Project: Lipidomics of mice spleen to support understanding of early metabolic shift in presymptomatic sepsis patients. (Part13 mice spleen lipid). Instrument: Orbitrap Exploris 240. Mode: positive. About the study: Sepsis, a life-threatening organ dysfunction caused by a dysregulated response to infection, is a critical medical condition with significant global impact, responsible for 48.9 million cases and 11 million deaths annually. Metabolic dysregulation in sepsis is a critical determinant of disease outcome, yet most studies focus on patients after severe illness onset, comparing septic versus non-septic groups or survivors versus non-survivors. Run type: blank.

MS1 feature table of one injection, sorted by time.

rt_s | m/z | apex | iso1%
959 | 281.905 | 5.7e4 | -
959 | 569.434 | 5.6e4 | -
960 | 933.695 | 9.6e4 | -
960 | 927.189 | 8.8e4 | -
960 | 806.596 | 8.2e4 | -
960 | 279.159 | 7.6e4 | -
960 | 914.678 | 7.6e4 | -
960 | 557.445 | 7.5e4 | -
960 | 895.000 | 6.6e4 | -
960 | 513.322 | 6.4e4 | -
960 | 469.296 | 6.2e4 | -
960 | 236.168 | 5.7e4 | -
960 | 464.431 | 5.7e4 | -
960 | 613.164 | 5.5e4 | -
960 | 746.260 | 5.1e4 | -
961 | 770.708 | 1.4e5 | -
961 | 940.818 | 1.4e5 | 48
961 | 782.083 | 1.2e5 | -
961 | 834.223 | 8.0e4 | -
961 | 604.790 | 6.4e4 | -
961 | 1027.292 | 1.5e5 | 100
961 | 920.704 | 1.3e5 | 37
961 | 926.801 | 1.3e5 | -
961 | 733.547 | 1.1e5 | -
961 | 806.722 | 9.7e4 | -
961 | 772.567 | 8.9e4 | -
961 | 851.252 | 7.8e4 | -
961 | 439.382 | 6.9e4 | -
961 | 362.926 | 6.4e4 | -
961 | 485.388 | 6.4e4 | -
961 | 277.910 | 6.4e4 | -
961 | 674.504 | 6.3e4 | -
961 | 682.515 | 5.6e4 | -
961 | 413.266 | 5.6e4 | -
961 | 1026.293 | 5.3e4 | -
961 | 788.576 | 4.9e4 | -
962 | 904.731 | 1.8e5 | 39
962 | 790.587 | 1.0e5 | 80
962 | 1035.680 | 6.5e4 | -
962 | 224.956 | 5.7e4 | -
962 | 894.664 | 5.7e4 | -
962 | 543.842 | 5.6e4 | -
962 | 593.442 | 5.3e4 | -
962 | 369.428 | 5.0e4 | -
963 | 782.579 | 8.8e4 | -
963 | 701.409 | 8.5e4 | -
963 | 617.467 | 7.2e4 | -
963 | 673.414 | 6.4e4 | -
963 | 557.348 | 5.8e4 | -
963 | 425.365 | 5.5e4 | -
963 | 912.667 | 4.9e4 | -
963 | 1217.390 | 1.1e5 | 82
963 | 817.609 | 1.1e5 | -
963 | 722.738 | 8.3e4 | -
963 | 852.249 | 6.4e4 | -
963 | 1216.386 | 6.2e4 | -
963 | 717.522 | 5.5e4 | -
964 | 1392.400 | 2.1e5 | 121
964 | 1391.399 | 1.4e5 | -
964 | 926.686 | 1.1e5 | -
964 | 571.461 | 7.7e4 | -
964 | 549.507 | 6.2e4 | -
964 | 578.437 | 6.0e4 | -
964 | 832.607 | 5.8e4 | -
964 | 628.464 | 5.5e4 | -
965 | 774.666 | 9.5e4 | -
965 | 911.665 | 6.3e4 | -
965 | 1043.273 | 5.6e4 | -
965 | 686.203 | 5.4e4 | -
965 | 914.348 | 5.3e4 | -
965 | 418.880 | 4.8e4 | -
965 | 789.638 | 1.3e5 | 42
965 | 773.657 | 1.1e5 | -
965 | 811.757 | 6.3e4 | -
965 | 766.765 | 5.8e4 | -
965 | 281.052 | 5.4e4 | -
966 | 847.822 | 7.2e4 | -
966 | 818.595 | 6.3e4 | -
966 | 587.869 | 6.3e4 | -
966 | 535.335 | 4.9e4 | -
967 | 661.495 | 6.5e4 | -
967 | 920.913 | 9.6e4 | 53
967 | 926.270 | 6.2e4 | -
967 | 837.618 | 5.3e4 | -
967 | 414.868 | 5.2e4 | -
967 | 951.880 | 4.8e4 | -
968 | 794.723 | 1.6e5 | 54
968 | 894.809 | 9.1e4 | 65
968 | 799.679 | 8.8e4 | 50
968 | 956.210 | 8.0e4 | 67
968 | 815.653 | 6.1e4 | -
968 | 776.572 | 5.9e4 | 76
968 | 568.348 | 5.0e4 | -
968 | 256.300 | 5.0e4 | -
968 | 734.529 | 4.9e4 | -
969 | 1063.798 | 8.3e4 | 117
969 | 261.131 | 7.5e4 | -
969 | 779.241 | 6.8e4 | -
969 | 822.749 | 6.4e4 | -
969 | 569.434 | 5.7e4 | -
969 | 850.785 | 8.8e4 | -
969 | 996.604 | 6.7e4 | -
969 | 851.710 | 5.9e4 | -
969 | 950.875 | 5.5e4 | -
969 | 573.359 | 5.4e4 | -
970 | 849.628 | 7.0e4 | -
970 | 985.729 | 6.8e4 | -
970 | 391.342 | 5.7e4 | -
970 | 874.871 | 5.1e4 | -
970 | 835.617 | 4.9e4 | -
970 | 821.743 | 1.1e5 | -
970 | 584.438 | 5.5e4 | -
970 | 862.785 | 5.4e4 | -
970 | 601.472 | 4.9e4 | -
970 | 571.429 | 4.8e4 | -
971 | 872.771 | 2.2e5 | 57
971 | 846.755 | 1.2e5 | 66
971 | 877.725 | 1.2e5 | 60
971 | 825.695 | 1.1e5 | 53
971 | 774.564 | 9.5e4 | 51
971 | 301.141 | 8.3e4 | -
971 | 836.622 | 6.6e4 | -
971 | 1043.771 | 5.3e4 | -
972 | 919.715 | 1.0e5 | 67
972 | 876.801 | 9.7e4 | 63
972 | 904.743 | 8.3e4 | -
972 | 928.832 | 8.2e4 | 84
972 | 893.702 | 6.7e4 | -
972 | 841.669 | 6.7e4 | -
972 | 723.583 | 6.4e4 | -
972 | 876.641 | 5.8e4 | -
972 | 549.918 | 5.1e4 | -
972 | 924.270 | 5.0e4 | -
972 | 652.412 | 4.8e4 | -
972 | 820.737 | 1.8e5 | -
972 | 954.846 | 1.2e5 | 75
972 | 789.577 | 7.7e4 | -
972 | 902.816 | 7.0e4 | -
972 | 222.112 | 5.2e4 | -
972 | 731.037 | 4.8e4 | -
973 | 607.960 | 5.8e4 | -
973 | 1292.407 | 5.8e4 | -
973 | 940.828 | 5.4e4 | -
973 | 991.734 | 5.0e4 | -
974 | 1480.454 | 1.4e5 | -
974 | 803.653 | 9.7e4 | 47
974 | 840.624 | 7.5e4 | -
974 | 287.200 | 7.0e4 | -
974 | 780.779 | 7.0e4 | -
974 | 521.829 | 5.8e4 | -
974 | 865.528 | 5.7e4 | -
974 | 719.537 | 5.4e4 | -
974 | 1035.681 | 5.3e4 | -
974 | 1481.456 | 2.0e5 | 116
974 | 787.678 | 1.9e5 | 77
974 | 1466.419 | 1.9e5 | 114
974 | 894.998 | 7.1e4 | -
974 | 688.521 | 7.0e4 | -
974 | 830.607 | 5.5e4 | -
974 | 1020.698 | 5.3e4 | -
974 | 702.632 | 5.3e4 | -
974 | 767.563 | 5.1e4 | -
975 | 736.753 | 9.1e4 | 66
975 | 847.618 | 6.6e4 | -
975 | 835.224 | 4.8e4 | -
976 | 1101.313 | 1.1e5 | 132
976 | 746.559 | 6.0e4 | -
976 | 492.884 | 5.1e4 | -
976 | 972.720 | 5.2e4 | -
977 | 808.738 | 1.5e5 | -
977 | 813.694 | 1.1e5 | 47
977 | 864.800 | 8.6e4 | 51
977 | 801.588 | 6.0e4 | -
977 | 775.565 | 5.6e4 | -
977 | 674.504 | 5.0e4 | -
977 | 848.627 | 4.8e4 | -
978 | 371.163 | 6.3e4 | -
978 | 1014.252 | 6.5e4 | -
978 | 1062.781 | 5.2e4 | -
978 | 257.197 | 5.1e4 | -
979 | 494.442 | 6.0e4 | -
979 | 623.803 | 5.0e4 | -
979 | 464.431 | 4.8e4 | -
980 | 931.758 | 1.6e5 | -
980 | 982.865 | 1.5e5 | -
980 | 947.732 | 1.3e5 | -
980 | 890.817 | 6.2e4 | -
980 | 557.446 | 5.7e4 | -
980 | 839.710 | 6.5e4 | -
980 | 665.461 | 5.9e4 | -
980 | 797.930 | 5.9e4 | -
981 | 806.595 | 1.1e5 | -
982 | 702.536 | 1.5e5 | -
982 | 1072.297 | 1.3e5 | -
982 | 778.581 | 1.3e5 | -
982 | 805.493 | 1.3e5 | -
982 | 598.453 | 1.2e5 | -
982 | 796.582 | 2.2e5 | -
982 | 759.568 | 1.9e5 | -
982 | 704.517 | 1.9e5 | -
